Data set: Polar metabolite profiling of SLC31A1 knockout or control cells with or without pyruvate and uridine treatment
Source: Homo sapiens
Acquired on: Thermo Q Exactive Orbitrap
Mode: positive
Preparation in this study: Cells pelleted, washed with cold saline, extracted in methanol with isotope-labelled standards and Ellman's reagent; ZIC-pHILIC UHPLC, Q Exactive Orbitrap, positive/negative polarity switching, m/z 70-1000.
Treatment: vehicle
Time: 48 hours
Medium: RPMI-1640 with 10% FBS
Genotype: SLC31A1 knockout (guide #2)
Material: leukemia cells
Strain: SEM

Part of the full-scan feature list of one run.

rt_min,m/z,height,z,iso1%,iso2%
2.50,199.096,2.2e5,-,-,-
2.50,168.079,1.7e5,-,-,-
2.50,172.097,1.2e5,-,-,-
2.50,124.076,9.2e4,-,-,-
2.50,169.133,8.4e4,-,-,-
2.50,160.133,7.3e4,-,-,-
2.50,227.175,5.4e4,-,-,-
2.52,172.133,2.2e5,-,-,-
2.52,167.074,1.9e5,-,-,-
2.52,167.076,1.8e5,-,-,-
2.52,347.079,1.0e5,-,-,-
2.52,209.092,7.9e4,-,-,-
2.52,167.138,7.0e4,-,-,-
2.52,147.055,5.1e4,-,-,-
2.55,351.081,4.0e5,1,20,-
2.55,283.029,2.3e5,-,-,-
2.55,130.086,2.2e5,-,-,-
2.55,234.077,1.1e5,-,-,-
2.55,211.045,1.0e5,-,-,-
2.55,89.059,8.5e4,-,-,-
2.55,371.107,6.7e4,-,-,-
2.55,221.092,6.6e4,-,-,-
2.55,266.113,6.4e4,-,-,-
2.55,152.107,6.1e4,-,-,-
2.55,136.112,5.7e4,-,-,-
2.55,425.073,5.3e4,-,-,-
2.55,168.138,4.0e4,-,-,-
2.55,299.003,3.7e4,-,-,-
2.58,388.056,1.6e5,-,-,-
2.58,183.113,5.1e4,-,-,-
2.60,332.330,1.4e5,1,35,-
2.60,184.133,6.3e4,-,-,-
2.60,165.048,5.1e4,-,-,-
2.63,168.123,3.6e5,-,-,-
2.63,279.097,3.3e5,1,22,-
2.65,283.092,1.1e5,-,-,-
2.65,268.960,1.0e5,-,-,-
2.65,761.985,8.5e4,-,-,-
2.65,100.076,7.5e4,-,-,-
2.65,75.055,4.8e4,-,-,-
